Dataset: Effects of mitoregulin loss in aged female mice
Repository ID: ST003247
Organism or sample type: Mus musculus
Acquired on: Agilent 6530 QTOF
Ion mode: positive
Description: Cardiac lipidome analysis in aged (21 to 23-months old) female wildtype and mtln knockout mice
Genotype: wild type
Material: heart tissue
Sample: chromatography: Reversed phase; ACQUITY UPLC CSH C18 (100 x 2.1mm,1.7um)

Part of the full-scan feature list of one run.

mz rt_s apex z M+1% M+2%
225.209 607 6.5e3 1 18 -
646.557 607 1.8e3 1 59 -
630.580 608 1.6e4 1 46 12
317.145 608 1.1e4 - - -
608.598 608 9.1e3 1 45 12
239.224 608 5.0e3 - - -
820.665 608 3.2e3 1 62 22
709.719 608 2.4e3 1 51 -
798.677 608 1.7e3 - - -
662.606 609 2.4e3 - - -
808.579 609 1.7e3 - - -
590.589 609 1.6e3 1 49 -
918.693 609 2.9e3 1 65 26
227.206 609 2.5e3 - - -
695.559 611 4.2e3 1 43 -
690.604 611 2.1e3 1 49 -
619.429 611 1.7e3 1 61 -
832.240 611 2.3e3 1 84 65
711.537 611 1.7e3 1 53 -
669.543 612 2.3e3 1 49 -
685.521 612 1.8e3 - - -
187.061 613 1.6e3 - - -
640.623 613 1.6e3 1 51 -
810.064 614 2.6e3 1 81 23
540.380 614 1.8e3 3 96 -
853.658 614 3.3e3 - - -
811.594 614 2.0e3 - - -
829.692 614 1.7e3 2 52 -
656.596 615 2.3e4 1 47 13
634.614 615 1.5e4 1 43 12
818.693 615 8.0e3 - - -
721.718 615 6.0e3 1 53 15
905.670 615 4.1e3 1 61 23
735.734 615 4.0e3 1 53 -
672.571 615 3.9e3 1 60 24
821.705 615 3.4e3 1 49 -
819.678 615 2.6e3 - - -
838.188 615 2.4e3 1 28 -
1290.200 615 1.9e3 1 96 -
616.600 615 1.9e3 1 52 -
854.674 616 2.4e3 - - -
840.678 616 2.0e3 - - -
987.579 616 2.0e3 1 53 -
922.663 616 1.8e3 1 57 -
870.695 616 2.2e3 1 63 -
100.112 619 2.1e3 - - -
305.156 619 1.8e3 - - -
1216.070 619 1.8e3 - - -
619.527 620 9.4e3 1 43 11
635.501 621 3.8e3 - - -
661.516 621 1.9e3 - - -
118.086 622 2.7e4 - - -
844.679 622 6.2e3 1 56 -
614.573 622 5.9e3 1 41 -
888.533 622 4.9e3 1 84 53
871.508 622 3.2e3 1 74 54
811.614 622 2.6e3 - - -
681.486 622 2.2e3 - - -
768.616 622 2.1e3 - - -
492.404 622 1.7e3 - - -
806.571 623 1.2e4 - - -
640.589 623 9.1e3 1 43 -
894.696 623 4.8e3 1 61 -
836.615 623 3.6e3 - - -
760.591 623 3.1e3 - - -
808.580 623 3.0e3 - - -
787.660 623 2.9e3 - - -
813.678 623 2.6e3 - - -
793.568 623 2.4e3 - - -
893.490 624 4.8e3 1 72 -
778.593 624 2.2e3 - - -
645.544 626 4.8e3 - - -
330.336 626 2.7e3 - - -
666.606 626 3.9e3 - - -
194.118 627 5.2e3 - - -
840.686 627 3.6e3 1 79 -
356.351 628 2.5e3 - - -
749.547 629 4.0e3 - - -
735.735 630 2.6e4 1 51 16
744.593 630 2.1e4 1 55 17
316.321 630 6.7e3 - - -
727.568 630 2.9e3 - - -
870.696 631 1.1e4 1 57 19
829.714 631 9.2e3 1 51 -
807.574 631 6.3e3 1 49 -
792.564 631 4.3e3 1 53 -
788.630 631 2.4e3 - - -
782.572 631 2.3e3 1 45 -
240.153 631 2.0e3 - - -
630.619 631 1.2e4 1 48 18
818.717 631 7.2e3 1 30 -
654.639 631 3.4e3 - - -
811.607 631 2.4e3 - - -
787.654 631 2.3e3 - - -
502.320 631 2.2e3 - - -
604.603 632 1.7e4 1 49 18
812.697 632 1.1e4 1 69 32
686.585 632 4.6e3 1 42 -
222.112 632 2.9e3 - - -
721.717 632 2.2e3 1 60 -
